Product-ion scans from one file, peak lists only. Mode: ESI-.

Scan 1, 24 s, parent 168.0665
168.067 | 100

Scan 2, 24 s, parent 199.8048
162.839 | 44; 164.836 | 39; 199.805 | 100

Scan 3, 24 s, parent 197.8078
61.988 | 8; 96.960 | 2; 160.842 | 25; 162.839 | 65; 197.808 | 100

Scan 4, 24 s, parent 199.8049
61.988 | 4; 162.839 | 45; 164.836 | 41; 199.805 | 100

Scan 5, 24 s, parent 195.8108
160.842 | 96; 195.811 | 100

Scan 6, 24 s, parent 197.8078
61.988 | 10; 96.960 | 2; 160.842 | 25; 162.839 | 65; 197.808 | 100

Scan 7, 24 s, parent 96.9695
78.959 | 100; 79.957 | 6

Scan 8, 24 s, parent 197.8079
61.988 | 10; 96.960 | 3; 160.842 | 25; 162.839 | 66; 197.808 | 100

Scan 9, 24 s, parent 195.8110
160.842 | 94; 195.811 | 100

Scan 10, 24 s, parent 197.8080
61.988 | 13; 96.960 | 3; 160.842 | 26; 162.839 | 69; 197.808 | 100

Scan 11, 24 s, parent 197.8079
61.988 | 11; 96.960 | 2; 160.842 | 38; 162.839 | 100; 197.808 | 58

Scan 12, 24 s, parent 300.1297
300.130 | 100

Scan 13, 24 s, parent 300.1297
61.988 | 17; 72.009 | 32; 74.025 | 21; 118.051 | 100

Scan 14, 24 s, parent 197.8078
193.816 | 4; 195.811 | 79; 197.808 | 100

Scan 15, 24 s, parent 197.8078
61.988 | 8; 96.960 | 2; 160.842 | 38; 162.839 | 100; 197.808 | 58

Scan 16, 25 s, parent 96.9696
78.959 | 100; 79.957 | 8

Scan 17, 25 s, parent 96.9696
78.959 | 100; 79.957 | 3; 96.970 | 14

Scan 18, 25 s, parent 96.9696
78.959 | 100; 79.957 | 3; 96.970 | 15

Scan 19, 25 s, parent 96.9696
78.959 | 100; 79.957 | 8

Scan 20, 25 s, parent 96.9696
78.959 | 100; 79.957 | 7

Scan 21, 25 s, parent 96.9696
78.959 | 100

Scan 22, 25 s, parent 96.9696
78.959 | 100

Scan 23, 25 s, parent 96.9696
78.959 | 100

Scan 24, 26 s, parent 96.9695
78.959 | 100; 79.957 | 3; 96.969 | 17

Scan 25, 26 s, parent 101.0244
101.024 | 100

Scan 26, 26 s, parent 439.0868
439.087 | 100

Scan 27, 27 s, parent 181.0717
180.067 | 1; 181.072 | 100

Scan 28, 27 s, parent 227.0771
227.077 | 100

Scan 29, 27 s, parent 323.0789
322.083 | 25; 323.079 | 100

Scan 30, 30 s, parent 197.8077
160.842 | 42; 162.839 | 100; 197.808 | 93

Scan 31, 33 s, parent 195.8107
195.811 | 100

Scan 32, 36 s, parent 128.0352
128.035 | 100

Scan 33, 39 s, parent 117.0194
73.029 | 100

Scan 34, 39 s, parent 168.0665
168.066 | 100

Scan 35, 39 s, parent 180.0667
180.067 | 100

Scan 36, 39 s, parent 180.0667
163.040 | 60; 180.067 | 100

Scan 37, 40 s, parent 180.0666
163.040 | 64; 180.067 | 100

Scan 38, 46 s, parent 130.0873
130.087 | 100

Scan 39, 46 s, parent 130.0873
88.040 | 16; 130.087 | 100

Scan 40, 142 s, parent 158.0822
116.072 | 100; 158.082 | 27

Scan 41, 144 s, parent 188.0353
144.046 | 100; 188.036 | 7

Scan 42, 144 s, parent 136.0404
136.040 | 100

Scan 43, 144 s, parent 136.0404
94.030 | 13; 136.040 | 100

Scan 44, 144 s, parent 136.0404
94.030 | 13; 136.040 | 100

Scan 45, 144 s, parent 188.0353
144.045 | 100; 188.035 | 7

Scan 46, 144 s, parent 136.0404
94.030 | 12; 136.040 | 100

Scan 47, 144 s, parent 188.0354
144.046 | 100; 188.036 | 4

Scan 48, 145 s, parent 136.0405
94.030 | 30; 136.041 | 100

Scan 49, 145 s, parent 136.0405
94.030 | 29; 136.040 | 100

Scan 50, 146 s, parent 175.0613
115.040 | 14; 118.966 | 56; 146.961 | 100; 175.061 | 8

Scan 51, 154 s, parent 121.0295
121.029 | 100

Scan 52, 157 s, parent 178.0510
134.061 | 100; 178.051 | 23

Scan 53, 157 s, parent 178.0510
134.061 | 100

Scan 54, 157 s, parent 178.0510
134.061 | 100; 178.051 | 26

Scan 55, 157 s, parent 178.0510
134.061 | 100; 178.051 | 23

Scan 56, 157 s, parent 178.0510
134.061 | 100; 178.051 | 24

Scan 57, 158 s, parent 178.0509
134.061 | 100; 178.051 | 26

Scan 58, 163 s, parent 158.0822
114.064 | 29; 158.082 | 100

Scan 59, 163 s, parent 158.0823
114.093 | 20; 158.082 | 100

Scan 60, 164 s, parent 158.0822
136.040 | 7; 158.082 | 100

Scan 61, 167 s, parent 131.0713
85.066 | 100; 131.072 | 68

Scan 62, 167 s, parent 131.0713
85.066 | 100; 131.071 | 74

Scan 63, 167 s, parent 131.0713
131.071 | 100
